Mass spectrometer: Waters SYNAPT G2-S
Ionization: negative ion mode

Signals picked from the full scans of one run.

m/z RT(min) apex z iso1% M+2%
130.051 0.85 7.2e2 - - -
202.072 0.90 6.7e2 - - -
167.882 0.90 4.9e2 - - -
140.010 0.90 4.1e2 - - -
152.895 0.98 8.1e2 - - -
209.929 0.98 7.6e2 - - -
432.916 0.98 6.6e2 - - -
155.952 0.98 6.1e2 - - -
152.918 0.98 4.9e2 - - -
331.947 0.98 4.8e2 - - -
289.937 1.04 7.4e2 - - -
479.923 1.04 4.2e2 - - -
245.947 1.04 4.0e2 - - -
296.963 1.04 3.1e2 - - -
314.942 1.10 4.3e2 - - -
245.093 1.10 3.5e2 - - -
151.002 1.10 3.0e2 - - -
364.025 1.18 7.5e2 - - -
270.962 1.18 2.7e2 - - -
226.918 1.18 1.5e2 - - -
257.078 1.24 8.5e2 - - -
220.976 1.24 8.3e2 - - -
148.041 1.24 4.9e2 - - -
161.082 1.24 4.6e2 - - -
284.087 1.24 4.6e2 - - -
374.991 1.24 3.1e2 - - -
107.050 1.24 2.9e2 - - -
241.882 1.24 2.5e2 - - -
289.055 1.31 7.5e2 - - -
162.023 1.31 5.9e2 - - -
329.089 1.31 4.2e2 - - -
245.858 1.31 3.4e2 - - -
244.888 1.31 3.1e2 - - -
351.033 1.37 4.8e2 - - -
164.957 1.37 3.0e2 - - -
186.939 1.37 2.9e2 - - -
164.927 1.37 2.7e2 - - -
202.964 1.37 2.2e2 - - -
331.091 1.45 6.1e2 - - -
160.998 1.45 5.7e2 - - -
251.014 1.45 4.6e2 - - -
312.957 1.45 4.5e2 - - -
251.939 1.45 4.3e2 - - -
146.024 1.45 4.1e2 - - -
307.002 1.45 3.2e2 - - -
321.997 1.45 2.9e2 - - -
242.942 1.51 3.7e2 - - -
130.966 1.57 7.6e2 - - -
135.031 1.57 5.5e2 - - -
235.925 1.57 5.3e2 - - -
387.051 1.57 4.6e2 - - -
269.064 1.57 4.2e2 - - -
311.038 1.57 3.6e2 - - -
149.906 1.57 1.6e2 - - -
239.903 1.64 7.4e2 - - -
143.034 1.64 5.9e2 - - -
339.028 1.64 5.3e2 - - -
195.913 1.64 4.8e2 - - -
146.961 1.64 4.5e2 - - -
450.086 1.64 3.3e2 - - -
316.946 1.64 2.9e2 - - -
322.912 1.64 2.7e2 - - -
262.981 1.64 2.6e2 - - -
249.062 1.70 8.1e2 - - -
101.941 1.70 4.6e2 - - -
151.923 1.70 3.5e2 - - -
309.054 1.70 3.1e2 - - -
202.071 1.78 4.4e2 - - -
359.053 1.84 4.5e2 - - -
115.039 1.92 7.5e2 - - -
419.153 1.92 7.2e2 - - -
333.080 1.92 5.7e2 - - -
276.054 1.92 3.8e2 - - -
166.050 1.98 7.4e2 - - -
157.013 1.98 6.5e2 - - -
268.081 2.04 6.9e2 - - -
349.131 2.12 7.8e2 - - -
423.148 2.12 6.3e2 - - -
417.140 2.12 6.1e2 - - -
413.106 2.12 5.0e2 - - -
421.169 2.12 4.9e2 - - -
238.072 2.18 5.4e2 - - -
228.088 2.18 4.9e2 - - -
391.160 2.31 8.1e2 - - -
149.060 2.31 6.6e2 - - -
383.094 2.45 7.5e2 - - -
375.164 2.51 6.6e2 - - -
332.116 2.51 5.9e2 - - -
416.164 2.65 8.2e2 - - -
465.197 2.87 7.2e2 - - -
103.004 2.87 6.8e2 - - -
334.134 2.93 5.3e2 - - -
247.544 2.93 3.6e2 - - -
197.083 2.98 6.8e2 - - -
241.107 3.06 8.5e2 - - -
287.150 3.06 7.9e2 - - -
164.071 3.06 5.5e2 - - -
427.160 3.06 4.6e2 - - -
463.217 3.06 4.0e2 - - -
455.155 3.06 3.2e2 - - -
315.180 3.12 6.9e2 - - -
362.164 3.20 8.1e2 - - -
384.136 3.26 5.9e2 - - -
185.118 3.26 4.7e2 - - -
271.117 3.26 3.5e2 - - -
555.242 3.34 6.3e2 - - -
269.101 3.34 4.1e2 - - -
307.115 3.34 4.0e2 - - -
102.957 3.34 3.2e2 - - -
443.171 3.34 2.1e2 - - -
237.907 3.34 1.9e2 - - -
186.930 3.40 6.0e2 - - -
199.134 3.40 4.2e2 - - -
471.182 3.45 7.8e2 - - -
313.164 3.45 6.4e2 - - -
102.971 3.45 1.8e2 - - -
287.051 3.53 7.0e2 - - -
451.120 3.53 6.7e2 - - -
443.154 3.53 5.1e2 - - -
240.904 3.53 4.8e2 - - -
339.868 3.53 4.0e2 - - -
519.107 3.53 3.0e2 - - -
407.849 3.53 3.0e2 - - -
232.059 3.59 4.7e2 - - -
315.142 3.59 4.3e2 - - -
444.196 3.59 3.3e2 - - -
121.029 3.59 2.8e2 - - -
285.171 3.67 4.2e2 - - -
588.897 3.67 2.2e2 - - -
405.176 3.73 6.3e2 - - -
499.051 3.73 5.5e2 - - -
579.043 3.73 5.1e2 - - -
267.160 3.73 4.8e2 - - -
254.917 3.73 4.7e2 - - -
235.097 3.73 3.4e2 - - -
161.925 3.73 2.8e2 - - -
254.926 3.81 6.2e2 - - -
283.117 3.81 5.0e2 - - -
558.066 3.81 3.5e2 - - -
271.874 3.81 2.8e2 - - -
157.012 3.81 2.1e2 - - -
148.901 3.81 1.4e2 - - -
399.128 3.86 8.3e2 - - -
543.100 3.86 7.7e2 - - -
580.047 3.86 7.0e2 - - -
685.093 3.86 5.6e2 - - -
467.153 3.86 4.0e2 - - -
633.077 3.86 3.7e2 - - -
539.086 3.86 2.7e2 - - -
150.916 3.86 2.5e2 - - -
563.094 3.92 7.3e2 - - -
229.145 3.92 6.4e2 - - -
311.148 3.92 6.1e2 - - -
251.091 3.92 5.6e2 - - -
511.081 3.92 1.6e2 - - -
334.133 4.00 4.6e2 - - -
356.115 4.00 3.4e2 - - -
162.893 4.00 3.3e2 - - -
158.979 4.00 2.6e2 - - -
248.909 4.00 2.0e2 - - -
131.036 4.00 1.9e2 - - -
287.149 4.06 8.4e2 - - -
322.133 4.06 3.7e2 - - -
547.101 4.06 3.6e2 - - -
240.908 4.06 2.2e2 - - -
181.992 4.06 2.1e2 - - -
308.097 4.06 1.3e2 - - -
453.140 4.14 5.4e2 - - -
443.174 4.14 5.2e2 - - -
607.233 4.14 2.9e2 - - -
446.904 4.14 2.6e2 - - -
114.989 4.14 2.4e2 - - -
211.908 4.14 2.0e2 - - -
342.873 4.14 1.9e2 - - -
514.893 4.14 1.8e2 - - -
375.166 4.19 6.7e2 - - -
395.099 4.19 6.4e2 - - -
375.876 4.19 2.7e2 - - -
213.113 4.19 2.6e2 - - -
180.913 4.19 2.5e2 - - -
377.064 4.27 5.2e2 - - -
397.114 4.27 4.2e2 - - -
295.117 4.27 3.9e2 - - -
329.870 4.27 3.0e2 - - -
352.853 4.27 3.0e2 - - -
257.139 4.27 1.8e2 - - -
455.189 4.33 5.9e2 - - -
396.112 4.33 5.6e2 - - -
431.193 4.33 5.4e2 - - -
461.203 4.33 3.0e2 - - -
533.832 4.33 2.9e2 - - -
143.935 4.33 2.8e2 - - -
144.045 4.33 2.0e2 - - -
407.851 4.33 1.7e2 - - -
339.143 4.39 2.8e2 - - -
389.144 4.47 8.0e2 - - -
471.183 4.47 6.0e2 - - -
225.113 4.47 5.4e2 - - -
415.194 4.47 4.3e2 - - -
178.949 4.47 2.4e2 - - -
291.121 4.47 1.1e2 - - -
457.169 4.52 4.9e2 - - -
157.014 4.52 4.7e2 - - -
429.176 4.52 3.1e2 - - -
287.145 4.52 1.6e2 - - -
530.280 4.60 7.5e2 - - -
401.145 4.60 4.6e2 - - -
513.191 4.60 2.3e2 - - -
209.119 4.60 2.1e2 - - -
339.866 4.66 4.0e2 - - -
231.124 4.66 2.8e2 - - -
413.221 4.74 4.6e2 - - -
513.065 4.80 5.7e2 - - -
439.892 4.80 1.4e2 - - -
274.886 4.94 3.8e2 - - -
167.918 4.94 3.4e2 - - -
180.913 4.94 1.5e2 - - -
378.918 4.99 6.4e2 - - -
452.922 4.99 5.6e2 - - -
397.859 4.99 5.3e2 - - -
465.845 4.99 3.8e2 - - -
149.908 4.99 2.9e2 - - -
342.873 4.99 2.6e2 - - -
219.064 5.07 6.6e2 - - -
225.112 5.07 4.1e2 - - -
254.916 5.07 3.8e2 - - -
520.909 5.07 3.4e2 - - -
211.908 5.07 3.0e2 - - -
150.916 5.07 2.5e2 - - -
227.883 5.07 1.5e2 - - -
579.031 5.13 6.7e2 - - -
181.992 5.13 2.7e2 - - -
469.171 5.13 2.2e2 - - -
146.938 5.21 3.7e2 - - -
322.913 5.21 3.2e2 - - -
102.949 5.21 2.1e2 - - -
396.890 5.21 2.1e2 - - -
203.069 5.21 2.0e2 - - -
178.948 5.21 2.0e2 - - -
245.895 5.21 1.9e2 - - -
361.150 5.26 8.0e2 - - -
375.878 5.26 3.3e2 - - -
588.897 5.26 3.3e2 - - -
274.882 5.26 3.2e2 - - -
306.920 5.26 1.7e2 - - -
384.935 5.32 7.9e2 - - -
289.885 5.32 7.7e2 - - -
304.912 5.32 3.8e2 - - -
365.886 5.32 3.7e2 - - -
339.863 5.32 3.2e2 - - -
446.904 5.32 3.0e2 - - -
443.864 5.32 2.8e2 - - -
328.903 5.32 2.3e2 - - -
121.029 5.32 2.3e2 - - -
582.880 5.32 2.0e2 - - -
243.880 5.40 7.9e2 - - -
310.930 5.40 7.2e2 - - -
271.874 5.40 3.2e2 - - -
190.929 5.40 3.0e2 - - -
265.145 5.40 2.8e2 - - -
107.050 5.40 2.6e2 - - -
154.947 5.40 2.5e2 - - -
229.874 5.40 2.3e2 - - -
118.967 5.40 1.7e2 - - -
371.900 5.46 3.4e2 - - -
352.853 5.46 3.3e2 - - -
479.190 5.46 3.1e2 - - -
297.900 5.46 2.8e2 - - -
240.902 5.46 2.2e2 - - -
335.890 5.46 1.6e2 - - -
289.066 5.54 8.4e2 - - -
207.931 5.54 5.6e2 - - -
317.879 5.54 5.5e2 - - -
283.048 5.54 4.1e2 - - -
200.881 5.54 2.4e2 - - -
192.930 5.54 2.4e2 - - -
137.098 5.54 2.0e2 - - -
118.927 5.59 2.3e2 - - -
423.128 5.67 5.2e2 - - -
339.866 5.67 3.4e2 - - -
163.942 5.67 3.3e2 - - -
467.153 5.67 2.3e2 - - -
175.960 5.67 2.3e2 - - -
383.135 5.73 5.0e2 - - -
407.849 5.73 3.3e2 - - -
102.972 5.73 2.4e2 - - -
455.154 5.79 7.3e2 - - -
304.916 5.79 2.2e2 - - -
206.971 5.79 1.7e2 - - -
343.175 5.87 7.7e2 - - -
309.133 5.93 5.3e2 - - -
391.160 5.93 4.1e2 - - -
475.836 5.93 3.6e2 - - -
235.043 5.93 3.5e2 - - -
311.151 5.93 3.2e2 - - -
274.887 5.93 2.6e2 - - -
495.184 6.01 3.9e2 - - -
227.129 6.01 3.3e2 - - -
346.164 6.06 7.1e2 - - -
362.163 6.14 3.7e2 - - -
389.217 6.20 6.9e2 - - -
521.159 6.20 6.2e2 - - -
475.197 6.20 4.6e2 - - -
285.170 6.26 6.5e2 - - -
247.072 6.26 4.9e2 - - -
114.934 6.26 2.7e2 - - -
593.253 6.34 7.3e2 - - -
529.267 6.34 7.0e2 - - -
386.153 6.34 5.4e2 - - -
501.230 6.34 4.6e2 - - -
493.168 6.34 3.6e2 - - -
317.196 6.34 3.3e2 - - -
579.242 6.40 8.1e2 - - -
547.215 6.40 8.0e2 - - -
447.222 6.40 7.1e2 - - -
257.176 6.40 6.0e2 - - -
535.310 6.40 4.9e2 - - -
133.014 6.48 8.5e2 - - -
325.202 6.48 7.2e2 - - -
562.225 6.48 4.0e2 - - -
265.143 6.48 3.9e2 - - -
283.154 6.54 7.5e2 - - -
267.160 6.54 7.3e2 - - -
387.237 6.54 6.0e2 - - -
367.174 6.54 5.2e2 - - -
281.176 6.54 5.1e2 - - -
469.241 6.54 3.4e2 - - -
549.193 6.62 7.8e2 - - -
371.242 6.62 7.6e2 - - -
481.168 6.62 6.6e2 - - -
480.192 6.62 5.2e2 - - -
435.161 6.62 3.5e2 - - -
279.614 6.68 6.4e2 - - -
466.251 6.68 5.5e2 - - -
329.196 6.68 4.2e2 - - -
477.270 6.68 3.8e2 - - -
385.222 6.68 3.5e2 - - -
315.181 6.73 7.3e2 - - -
337.162 6.73 6.3e2 - - -
449.274 6.81 8.4e2 - - -
289.618 6.81 5.7e2 - - -
441.247 6.81 4.7e2 - - -
501.269 6.81 4.2e2 - - -
283.191 6.81 3.9e2 - - -
239.129 6.87 6.3e2 - - -
209.118 6.87 4.7e2 - - -
487.290 6.87 2.8e2 - - -
499.254 6.95 4.9e2 - - -
301.201 6.95 3.3e2 - - -
429.248 6.95 3.1e2 - - -
341.196 7.01 6.7e2 - - -
480.265 7.01 4.5e2 - - -
519.314 7.01 3.3e2 - - -
457.242 7.09 5.9e2 - - -
531.276 7.09 5.8e2 - - -
239.075 7.09 4.7e2 - - -
353.232 7.15 8.3e2 - - -
146.961 7.15 6.2e2 - - -
467.225 7.15 4.7e2 - - -
455.263 7.15 3.6e2 - - -
343.213 7.15 3.5e2 - - -
503.321 7.15 3.0e2 - - -
417.246 7.15 3.0e2 - - -
309.173 7.15 2.6e2 - - -
349.197 7.21 4.7e2 - - -
275.126 7.21 2.6e2 - - -
183.139 7.29 7.0e2 - - -
477.248 7.29 4.5e2 - - -
277.144 7.29 4.4e2 - - -
479.225 7.29 3.2e2 - - -
457.279 7.29 3.0e2 - - -
246.576 7.29 2.3e2 - - -
481.280 7.35 8.0e2 - - -
359.171 7.35 5.8e2 - - -
431.262 7.35 4.9e2 - - -
327.218 7.35 3.9e2 - - -
328.156 7.35 2.5e2 - - -
427.157 7.43 5.6e2 - - -
459.260 7.43 4.9e2 - - -
311.187 7.43 4.4e2 - - -
225.070 7.43 4.1e2 - - -
378.918 7.43 3.9e2 - - -
258.053 7.43 2.7e2 - - -
393.190 7.48 6.1e2 - - -
557.199 7.48 3.7e2 - - -
399.184 7.56 6.1e2 - - -
381.192 7.56 4.3e2 - - -
473.270 7.62 7.5e2 - - -
381.228 7.62 4.2e2 - - -
310.932 7.62 2.8e2 - - -
581.258 7.68 2.8e2 - - -
668.212 7.68 2.8e2 - - -
238.836 7.68 1.5e2 - - -
315.254 7.76 8.3e2 - - -
192.929 7.76 4.5e2 - - -
225.561 7.76 2.8e2 - - -
243.880 7.76 2.1e2 - - -
150.916 7.82 4.8e2 - - -
183.012 7.82 3.7e2 - - -
172.958 7.82 1.5e2 - - -
